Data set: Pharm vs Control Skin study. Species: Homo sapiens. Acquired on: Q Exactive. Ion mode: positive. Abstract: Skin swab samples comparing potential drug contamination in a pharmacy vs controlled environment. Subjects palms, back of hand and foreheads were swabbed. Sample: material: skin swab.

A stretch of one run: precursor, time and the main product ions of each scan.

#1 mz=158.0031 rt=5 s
• 78.997(145)
• 97.008(400)
• 106.992(751)
• 121.016(52)
• 125.003(999)
• 130.008(78)
• 148.019(52)
• 158.003(56)

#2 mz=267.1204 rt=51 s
• 61.027(29)
• 74.061(105)
• 120.081(62)
• 128.029(35)
• 166.087(70)
• 205.758(35)
• 207.100(113)
• 249.088(98)
• 267.120(999)

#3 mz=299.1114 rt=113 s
• 61.885(67)
• 65.989(63)
• 85.075(72)
• 99.044(75)
• 109.065(79)
• 194.058(95)
• 234.922(68)
• 239.127(103)
• 263.091(154)
• 267.947(70)
• 281.137(220)
• 299.111(999)

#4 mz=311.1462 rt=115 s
• 197.081(130)
• 206.057(80)
• 221.081(252)
• 236.067(135)
• 251.090(77)
• 251.125(75)
• 311.146(999)

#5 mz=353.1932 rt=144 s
• 64.945(51)
• 162.872(58)
• 225.088(65)
• 353.194(999)

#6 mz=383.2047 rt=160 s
• 60.045(56)
• 67.898(44)
• 83.049(52)
• 86.952(42)
• 99.044(138)
• 109.064(73)
• 120.081(53)
• 123.041(52)
• 135.080(57)
• 153.090(46)
• 163.076(58)
• 180.966(52)
• 342.378(60)
• 365.195(103)
• 383.206(999)

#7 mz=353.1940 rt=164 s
• 95.049(60)
• 99.044(58)
• 109.065(53)
• 133.101(119)
• 137.096(56)
• 143.085(53)
• 241.265(48)
• 302.182(54)
• 353.194(999)

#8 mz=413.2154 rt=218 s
• 55.055(80)
• 67.055(86)
• 73.066(64)
• 83.049(76)
• 93.070(93)
• 95.049(102)
• 95.086(75)
• 97.065(65)
• 97.102(114)
• 99.044(118)
• 107.086(118)
• 109.065(67)
• 109.102(137)
• 111.081(134)
• 119.086(74)
• 123.081(115)
• 125.060(92)
• 125.096(170)
• 133.102(115)
• 143.108(73)
• 144.844(74)
• 149.095(80)
• 151.076(90)
• 153.091(107)
• 165.091(80)
• 167.107(125)
• 197.079(108)
• 211.094(111)
• 359.224(75)
• 377.232(91)
• 413.215(999)

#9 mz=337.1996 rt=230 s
• 59.050(56)
• 69.070(48)
• 71.050(52)
• 76.928(39)
• 81.070(51)
• 85.065(102)
• 91.889(53)
• 93.070(92)
• 95.049(84)
• 95.086(76)
• 97.065(48)
• 99.044(99)
• 107.085(114)
• 109.065(84)
• 109.891(36)
• 110.106(36)
• 111.044(50)
• 119.086(52)
• 121.102(62)
• 123.080(42)
• 133.101(72)
• 135.080(52)
• 137.060(88)
• 139.906(41)
• 149.096(61)
• 153.091(50)
• 173.095(53)
• 193.124(51)
• 227.153(45)
• 319.191(53)
• 337.198(999)

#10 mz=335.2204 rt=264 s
• 79.055(38)
• 81.070(78)
• 85.065(101)
• 93.070(54)
• 99.044(54)
• 107.086(57)
• 111.081(40)
• 119.086(53)
• 121.102(43)
• 123.081(84)
• 124.082(36)
• 125.097(118)
• 133.101(50)
• 143.087(48)
• 145.101(44)
• 151.076(50)
• 151.114(38)
• 153.093(42)
• 159.118(62)
• 179.106(34)
• 253.179(38)
• 317.211(83)
• 335.220(999)
